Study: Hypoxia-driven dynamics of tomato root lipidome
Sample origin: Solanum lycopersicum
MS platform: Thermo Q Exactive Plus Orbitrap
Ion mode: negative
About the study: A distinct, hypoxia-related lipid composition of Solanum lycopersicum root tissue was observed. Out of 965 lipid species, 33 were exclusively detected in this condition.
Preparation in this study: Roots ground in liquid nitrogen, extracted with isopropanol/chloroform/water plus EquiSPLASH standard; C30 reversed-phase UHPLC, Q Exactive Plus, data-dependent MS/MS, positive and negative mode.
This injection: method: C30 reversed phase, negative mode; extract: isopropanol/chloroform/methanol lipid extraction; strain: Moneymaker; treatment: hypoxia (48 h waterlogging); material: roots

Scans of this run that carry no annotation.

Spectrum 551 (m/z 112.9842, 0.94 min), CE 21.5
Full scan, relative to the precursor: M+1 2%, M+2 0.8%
moz = [68.994,71.060,73.978,84.989,112.984];
relInt = [100,16,3,9,19];

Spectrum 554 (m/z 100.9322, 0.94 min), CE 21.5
moz = [57.033,71.095,71.099,100.932];
relInt = [1,2,1,100];

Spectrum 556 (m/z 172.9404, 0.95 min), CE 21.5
moz = [57.033,59.012,67.017,69.033,71.012,72.992,73.028,83.012,85.028,87.007,96.959,99.007,104.952,111.007,111.080,112.987,115.002,124.987,129.018,129.091,129.878,142.997,155.070];
relInt = [19,6,3,2,39,3,11,8,4,3,8,48,19,11,9,74,6,5,2,4,2,100,4];

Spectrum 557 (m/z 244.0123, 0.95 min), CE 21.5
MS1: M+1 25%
moz = [92.926,99.007,99.924,100.011,102.955,112.011,129.018,130.021,144.001,173.008,173.962,174.012,176.900,186.928,191.020,192.022,206.038,210.982,211.986,226.117,244.011];
relInt = [16,3,5,4,14,2,9,20,3,4,3,21,100,9,4,19,23,3,10,7,8];

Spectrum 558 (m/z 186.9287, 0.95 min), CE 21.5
moz = [102.955,118.941,125.096,129.054,143.106,158.933,169.086,186.929];
relInt = [6,4,100,8,3,6,5,32];

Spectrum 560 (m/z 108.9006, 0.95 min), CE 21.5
moz = [70.665,108.900];
relInt = [79,100];

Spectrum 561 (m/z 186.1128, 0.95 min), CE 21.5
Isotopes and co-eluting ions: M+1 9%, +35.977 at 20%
moz = [102.955,118.941,125.096,129.054,142.095,142.122,158.934,169.086,186.113];
relInt = [6,5,98,5,3,2,5,3,100];

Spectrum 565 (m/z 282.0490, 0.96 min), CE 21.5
moz = [119.049,162.055,163.003,214.145,236.125,282.049];
relInt = [2,1,1,1,1,100];

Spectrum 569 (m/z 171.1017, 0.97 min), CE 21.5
moz = [83.012,96.959,102.955,109.064,112.984,125.096,127.075,127.111,153.091,171.102];
relInt = [2,14,28,1,1,1,14,3,1,100];

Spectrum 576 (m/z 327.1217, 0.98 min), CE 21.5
moz = [59.013,75.007,83.049,94.924,101.059,104.953,112.984,115.038,155.107,157.085,158.911,162.048,171.102,174.016,185.118,209.083,209.119,211.134,281.142,283.156,283.191,289.143,291.136,291.198,309.172,309.208,312.065];
relInt = [26,51,23,18,23,24,27,21,40,26,18,18,100,44,20,26,45,24,23,26,40,42,57,22,42,92,48];

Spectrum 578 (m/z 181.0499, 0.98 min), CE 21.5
moz = [96.959,112.984,149.023,181.050];
relInt = [18,100,29,4];

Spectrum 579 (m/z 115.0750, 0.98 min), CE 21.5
moz = [56.940,58.004,59.012,68.994,71.012,71.049,85.065,97.028,97.930,99.044,99.924,101.059,115.075];
relInt = [1,3,2,3,2,7,1,1,1,23,28,2,100];

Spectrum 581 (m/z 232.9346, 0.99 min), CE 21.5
moz = [55.017,57.033,59.012,59.049,71.012,72.992,73.028,75.007,83.012,85.028,87.007,96.921,96.959,99.007,100.987,101.023,103.039,111.007,112.987,115.002,117.054,129.018,142.997,145.013,145.050,154.998,157.049,161.044,164.946,171.065,173.008,173.045,185.045,186.929,203.056,205.050];
relInt = [3,33,9,11,18,21,11,4,21,25,6,4,58,78,9,11,22,53,21,37,12,100,20,30,3,3,7,10,25,7,19,4,6,54,7,5];

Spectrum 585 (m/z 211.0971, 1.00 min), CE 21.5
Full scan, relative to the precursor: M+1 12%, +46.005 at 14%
moz = [142.997,167.107,168.110,173.008,193.086,211.097];
relInt = [6,100,2,5,3,39];

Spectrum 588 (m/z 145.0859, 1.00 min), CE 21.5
moz = [59.012,71.012,72.992,83.049,87.007,87.044,99.007,99.080,99.924,100.083,100.932,101.059,101.932,115.003,115.075,115.919,116.919,127.075,143.070,145.086];
relInt = [7,3,1,5,2,1,2,66,2,2,18,25,2,4,3,41,4,2,2,100];

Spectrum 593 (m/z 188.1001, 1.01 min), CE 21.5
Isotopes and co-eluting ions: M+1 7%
moz = [59.012,71.012,87.007,99.924,100.932,115.920,125.096,126.099,129.055,129.091,130.058,142.050,143.107,144.045,144.110,144.960,159.893,170.090,171.102,188.100];
relInt = [5,1,1,1,1,2,7,39,1,1,1,1,1,2,3,1,1,3,16,100];

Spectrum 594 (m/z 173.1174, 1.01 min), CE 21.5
moz = [57.033,59.012,69.033,71.012,72.992,73.028,83.012,85.028,87.007,96.959,99.007,104.953,111.007,111.080,112.987,113.060,115.002,124.987,127.075,127.111,129.091,131.081,137.023,142.997,144.001,155.070,155.107,173.117];
relInt = [27,19,4,36,4,8,6,4,3,5,38,4,9,18,67,3,5,4,3,9,16,2,3,96,3,8,4,100];

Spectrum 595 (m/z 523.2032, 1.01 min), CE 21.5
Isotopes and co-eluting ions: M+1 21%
moz = [96.959,101.059,115.075,125.023,129.054,159.065,173.045,245.066,305.088,317.161,323.098,341.109,425.168,491.191];
relInt = [5,11,100,9,2,42,3,2,12,4,28,4,2,2];

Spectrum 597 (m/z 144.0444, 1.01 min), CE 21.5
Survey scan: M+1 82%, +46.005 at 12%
moz = [59.012,83.049,99.080,100.932,101.059,115.002,115.075,115.919,116.927,144.044];
relInt = [1,1,11,6,4,1,1,16,1,100];

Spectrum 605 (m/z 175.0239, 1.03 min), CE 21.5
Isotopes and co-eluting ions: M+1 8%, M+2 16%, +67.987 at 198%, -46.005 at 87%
moz = [59.012,71.012,72.992,73.028,75.007,87.007,113.023,115.002,146.960,175.024];
relInt = [13,25,4,2,3,14,2,100,34,80];

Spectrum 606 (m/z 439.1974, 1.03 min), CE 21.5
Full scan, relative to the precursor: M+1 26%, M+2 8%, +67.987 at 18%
moz = [112.984,115.002,175.024,205.159,241.087,333.171];
relInt = [2,5,100,5,4,20];

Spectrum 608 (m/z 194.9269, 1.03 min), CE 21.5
moz = [92.927,96.959,148.917,160.841,194.927];
relInt = [4,100,2,19,8];

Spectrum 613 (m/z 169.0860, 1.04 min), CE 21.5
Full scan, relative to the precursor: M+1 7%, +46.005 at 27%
moz = [71.049,97.064,125.096,126.099,169.086];
relInt = [3,3,100,3,34];

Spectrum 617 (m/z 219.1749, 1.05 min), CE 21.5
moz = [57.033,71.012,73.028,83.012,85.028,96.959,98.954,99.007,101.023,111.007,112.987,129.018,142.997,163.033,173.008,173.117,186.887,187.889,219.175];
relInt = [3,1,1,1,3,2,1,9,1,4,3,14,1,1,4,1,1,1,100];

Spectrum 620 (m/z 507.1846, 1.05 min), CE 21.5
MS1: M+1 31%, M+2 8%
moz = [68.994,112.984];
relInt = [8,100];

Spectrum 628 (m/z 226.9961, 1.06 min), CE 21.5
moz = [59.012,71.012,72.992,85.028,93.033,99.007,101.059,111.007,112.985,115.919,121.028,129.018,129.054,139.112,158.976,159.102,165.091,165.127,170.057,173.008,180.912,181.086,183.102,183.138,191.019,199.133,209.082,209.118,226.995];
relInt = [2,2,8,3,3,15,8,6,6,3,6,8,3,24,5,10,4,20,3,8,17,19,22,100,2,23,7,27,8];

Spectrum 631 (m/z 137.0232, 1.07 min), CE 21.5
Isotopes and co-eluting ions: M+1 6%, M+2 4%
moz = [93.033,108.020,109.028,137.023];
relInt = [4,4,1,100];

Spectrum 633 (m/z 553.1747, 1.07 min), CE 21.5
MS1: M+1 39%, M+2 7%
moz = [100.932,115.919,158.974];
relInt = [13,29,100];

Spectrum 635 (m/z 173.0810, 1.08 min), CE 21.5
moz = [57.033,59.012,69.033,71.012,71.049,73.028,83.012,85.028,87.044,99.007,99.924,101.059,111.007,111.080,112.987,114.018,115.075,115.919,116.927,127.111,129.091,129.127,131.081,142.997,143.106,155.071,155.107,171.101,173.081];
relInt = [12,93,2,13,2,6,2,3,4,16,2,2,3,22,15,11,2,2,2,35,11,2,2,16,3,5,13,4,100];

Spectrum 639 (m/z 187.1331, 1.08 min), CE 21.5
moz = [59.012,70.059,87.044,101.059,115.075,116.927,125.096,126.099,129.054,129.091,143.107,169.086,169.123,187.133];
relInt = [3,2,2,3,4,2,100,4,3,4,11,6,5,84];

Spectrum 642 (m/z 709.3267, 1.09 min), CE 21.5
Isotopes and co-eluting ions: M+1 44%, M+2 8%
moz = [315.127];
relInt = [100];

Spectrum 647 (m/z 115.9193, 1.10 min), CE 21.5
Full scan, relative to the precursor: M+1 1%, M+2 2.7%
moz = [99.924,115.919];
relInt = [11,100];

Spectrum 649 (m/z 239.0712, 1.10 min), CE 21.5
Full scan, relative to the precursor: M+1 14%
moz = [69.966,83.012,93.033,96.959,117.033,151.112,167.107,167.143,182.058,195.138,211.097,221.117,223.028,239.071];
relInt = [3,1,28,1,1,1,2,1,1,15,1,1,1,100];

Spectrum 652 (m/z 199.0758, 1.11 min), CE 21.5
moz = [59.012,93.033,94.036,96.925,101.059,110.942,116.927,118.925,137.096,142.062,154.894,154.931,155.107,155.892,156.894,169.881,170.879,171.138,181.087,199.076];
relInt = [1,38,1,1,6,2,3,1,2,2,9,1,18,9,1,1,1,1,1,100];

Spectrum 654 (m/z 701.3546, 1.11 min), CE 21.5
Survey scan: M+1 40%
moz = [175.024,219.175,220.146,235.170,333.171];
relInt = [3,100,9,58,6];

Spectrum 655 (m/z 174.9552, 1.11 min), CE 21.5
moz = [59.012,71.012,73.028,85.028,87.007,115.002,146.960,174.955];
relInt = [12,24,2,2,15,100,16,4];

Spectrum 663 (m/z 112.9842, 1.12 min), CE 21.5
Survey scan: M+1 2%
moz = [68.994,112.984];
relInt = [100,9];

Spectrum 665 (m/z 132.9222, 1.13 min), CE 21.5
moz = [100.932,115.919,116.919,132.922];
relInt = [8,100,6,18];

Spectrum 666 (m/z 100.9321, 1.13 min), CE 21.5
moz = [99.924,100.900,100.925,100.932,100.959,100.967,101.023,101.059];
relInt = [33,1,38,100,1,1,1,8];

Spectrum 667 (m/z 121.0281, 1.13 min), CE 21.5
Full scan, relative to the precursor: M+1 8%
moz = [108.020,121.028];
relInt = [1,100];
